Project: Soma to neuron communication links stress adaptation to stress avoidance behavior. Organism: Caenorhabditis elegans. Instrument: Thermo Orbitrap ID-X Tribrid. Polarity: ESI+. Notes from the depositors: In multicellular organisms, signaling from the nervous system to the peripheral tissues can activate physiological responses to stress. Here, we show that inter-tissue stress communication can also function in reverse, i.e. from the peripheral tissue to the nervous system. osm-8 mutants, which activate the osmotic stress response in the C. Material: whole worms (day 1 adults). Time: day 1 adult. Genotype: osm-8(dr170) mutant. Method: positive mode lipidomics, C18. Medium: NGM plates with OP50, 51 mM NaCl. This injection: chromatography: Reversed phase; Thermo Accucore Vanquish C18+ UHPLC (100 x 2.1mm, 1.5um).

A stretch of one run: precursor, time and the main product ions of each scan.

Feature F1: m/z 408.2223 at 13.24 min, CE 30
60.643	87.6
74.864	98.0
170.095	100.0

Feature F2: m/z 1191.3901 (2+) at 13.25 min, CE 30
165.744	22.7
177.331	21.6
184.074	100.0
222.120	26.5
225.898	22.8
283.745	22.9
625.520	23.4
808.583	52.1
809.589	30.4
958.755	25.6
1782.817	25.7

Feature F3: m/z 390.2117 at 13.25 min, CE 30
56.388	10.8
92.094	10.3
93.795	11.0
103.771	13.5
120.856	10.5
122.492	9.5
149.023	100.0
304.656	10.7

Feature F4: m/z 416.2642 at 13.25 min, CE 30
61.940	40.5
81.966	40.9
88.112	100.0
119.004	42.3
157.981	45.3
233.198	38.8

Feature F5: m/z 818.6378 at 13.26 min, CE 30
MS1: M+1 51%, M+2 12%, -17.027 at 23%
108.386	5.6
184.073	100.0
207.231	5.5
760.590	10.0

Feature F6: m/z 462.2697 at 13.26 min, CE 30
88.112	100.0
185.146	66.6
288.625	60.9

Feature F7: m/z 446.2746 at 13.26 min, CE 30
88.112	100.0
102.128	28.6
248.286	27.6
263.227	32.1
266.861	27.3

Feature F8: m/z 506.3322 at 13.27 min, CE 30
88.112	100.0
97.065	46.4
180.922	41.0
245.192	41.0

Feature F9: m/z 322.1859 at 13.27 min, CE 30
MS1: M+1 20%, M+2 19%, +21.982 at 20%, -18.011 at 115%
90.941	95.4
123.871	100.0
304.802	99.6

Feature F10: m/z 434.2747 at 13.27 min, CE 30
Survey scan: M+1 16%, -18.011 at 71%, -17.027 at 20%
59.060	49.9
88.112	100.0
184.099	38.7
195.851	50.0
288.831	44.1

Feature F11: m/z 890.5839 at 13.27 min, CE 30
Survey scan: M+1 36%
146.970	19.0
146.981	83.3
184.073	32.2
200.237	16.8
200.799	17.0
625.520	68.5
749.511	51.5
808.583	100.0

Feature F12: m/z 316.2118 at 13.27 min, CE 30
203.054	63.5
316.213	100.0

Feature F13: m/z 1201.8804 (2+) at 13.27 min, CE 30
222.685	29.9
302.453	31.0
543.454	32.3
625.522	80.7
749.512	72.3
808.586	100.0
809.591	83.0
984.072	31.9
1216.060	32.9
1791.767	37.3

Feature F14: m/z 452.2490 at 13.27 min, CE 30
87.997	97.9
88.112	94.2
138.859	100.0
146.159	95.8

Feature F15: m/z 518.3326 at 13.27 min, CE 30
88.112	100.0
91.472	69.7
96.898	59.2
96.948	68.8
105.401	67.1
144.377	64.5
296.617	70.9

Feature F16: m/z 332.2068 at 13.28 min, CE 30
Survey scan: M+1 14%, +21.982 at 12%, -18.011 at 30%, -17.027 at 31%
56.188	41.2
77.748	51.9
109.918	46.0
137.518	55.9
169.086	100.0
238.840	52.3

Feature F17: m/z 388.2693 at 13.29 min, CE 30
63.224	16.6
87.542	19.1
88.112	100.0
105.370	18.0

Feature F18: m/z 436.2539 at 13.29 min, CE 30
71.085	29.8
149.023	100.0
167.034	20.4
384.287	14.2

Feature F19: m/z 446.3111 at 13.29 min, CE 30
61.750	24.1
70.387	26.1
88.112	100.0
102.128	38.9
197.864	29.0

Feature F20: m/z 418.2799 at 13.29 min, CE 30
59.060	44.3
61.031	41.1
74.096	49.5
88.112	100.0
276.828	37.5

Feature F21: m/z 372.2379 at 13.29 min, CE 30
65.833	27.6
70.156	30.5
80.089	30.9
87.221	30.2
88.112	100.0
101.295	29.8
143.953	32.6
203.502	33.6

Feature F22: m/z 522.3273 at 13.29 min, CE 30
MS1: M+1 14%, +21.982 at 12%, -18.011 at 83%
59.060	94.0
88.112	100.0
97.064	79.4
166.097	85.6

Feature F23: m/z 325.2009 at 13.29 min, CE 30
113.469	100.0
113.724	80.4
148.440	81.2
234.166	88.2
252.615	81.1

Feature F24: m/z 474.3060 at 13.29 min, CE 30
54.241	30.7
59.060	44.9
88.112	100.0
188.336	37.0
367.138	31.7

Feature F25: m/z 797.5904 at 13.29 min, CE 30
86.096	4.1
184.073	100.0

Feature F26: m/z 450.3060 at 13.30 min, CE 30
59.060	49.9
60.081	49.8
88.112	100.0
209.149	44.6
437.198	44.3

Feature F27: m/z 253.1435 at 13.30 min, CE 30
50.188	99.9
118.912	86.1
165.650	100.0
169.134	84.9

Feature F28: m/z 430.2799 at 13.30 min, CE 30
59.427	32.2
88.112	100.0
377.910	37.0

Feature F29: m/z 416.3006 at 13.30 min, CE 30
88.112	100.0
92.930	35.1
93.918	27.4
374.658	31.0
396.298	32.9

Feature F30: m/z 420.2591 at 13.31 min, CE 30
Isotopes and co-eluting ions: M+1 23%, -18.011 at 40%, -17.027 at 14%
55.846	95.7
60.289	83.1
74.020	100.0
87.791	83.2
250.303	97.8
305.693	87.3

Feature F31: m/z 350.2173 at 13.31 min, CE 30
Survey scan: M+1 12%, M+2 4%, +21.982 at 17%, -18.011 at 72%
58.182	100.0
124.480	82.3
205.209	94.0
256.611	93.3
326.866	82.3

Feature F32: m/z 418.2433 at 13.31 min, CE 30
53.008	36.0
59.060	60.4
88.112	100.0
95.025	37.1
102.127	40.8
242.180	42.2

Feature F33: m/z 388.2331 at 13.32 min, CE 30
59.060	19.2
88.112	100.0
217.468	18.1
267.630	15.7

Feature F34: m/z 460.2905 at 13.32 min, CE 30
59.060	51.8
88.112	100.0
97.065	47.9
119.085	63.5
125.877	53.1
141.969	40.2
159.065	93.8
353.370	47.9
383.315	86.6
409.347	46.7
411.042	45.3
417.656	44.9

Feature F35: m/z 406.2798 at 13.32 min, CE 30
88.112	100.0
97.065	47.0
101.059	40.9
108.885	38.6

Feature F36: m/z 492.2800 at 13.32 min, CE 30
56.110	32.4
88.112	68.2
102.128	100.0

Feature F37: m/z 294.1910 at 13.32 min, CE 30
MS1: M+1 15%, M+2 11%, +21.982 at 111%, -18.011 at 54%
50.907	84.9
54.681	100.0
64.155	74.1
70.386	89.9
71.183	81.0
75.008	99.9
159.611	73.8
164.678	90.4

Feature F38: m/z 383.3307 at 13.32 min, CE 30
60.869	17.0
65.673	17.4
97.032	19.9
104.224	21.3
383.333	100.0

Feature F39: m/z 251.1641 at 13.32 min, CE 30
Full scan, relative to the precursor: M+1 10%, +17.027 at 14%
81.412	100.0
89.301	80.5
100.729	89.6
127.231	97.0

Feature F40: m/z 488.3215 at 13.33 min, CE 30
53.920	36.6
56.069	32.1
59.060	54.2
65.940	37.8
88.112	100.0
239.038	37.7

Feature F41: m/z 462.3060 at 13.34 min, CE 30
59.060	52.5
88.112	100.0
97.065	47.8
102.127	32.3

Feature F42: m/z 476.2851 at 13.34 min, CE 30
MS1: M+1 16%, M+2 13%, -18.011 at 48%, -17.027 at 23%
51.997	52.1
88.112	100.0
101.381	53.4
167.106	52.4

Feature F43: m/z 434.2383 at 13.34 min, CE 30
53.440	42.7
72.830	43.5
74.096	100.0
88.112	78.6
93.680	49.3

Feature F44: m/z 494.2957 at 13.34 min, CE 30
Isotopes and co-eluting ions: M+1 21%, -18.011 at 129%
59.060	100.0
59.980	85.0
97.065	88.9
102.128	80.5
191.043	86.1
224.277	87.0

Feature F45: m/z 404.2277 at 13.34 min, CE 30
88.112	100.0
110.258	26.0
116.011	29.3
124.240	27.5
144.846	29.9

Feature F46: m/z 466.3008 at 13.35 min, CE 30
51.504	94.5
59.423	75.8
70.634	83.2
99.043	100.0
105.126	82.8
170.338	84.7
210.290	93.6
254.114	99.2

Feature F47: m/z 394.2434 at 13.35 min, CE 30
62.856	60.8
88.112	100.0
114.312	64.8
285.791	64.1

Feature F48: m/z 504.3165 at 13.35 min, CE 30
59.060	46.2
88.112	100.0
120.130	37.3
127.994	40.5

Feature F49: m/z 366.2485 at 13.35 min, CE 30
56.017	92.1
73.104	100.0
99.846	97.1
121.604	97.8
173.783	96.0

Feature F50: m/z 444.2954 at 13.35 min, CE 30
53.536	33.9
88.112	100.0
89.129	31.6
164.853	30.4
210.393	34.5
297.970	36.7

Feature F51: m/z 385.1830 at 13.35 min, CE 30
88.112	59.8
97.064	100.0
109.065	68.8
160.151	51.4
215.125	53.0
280.854	51.4
313.253	46.2
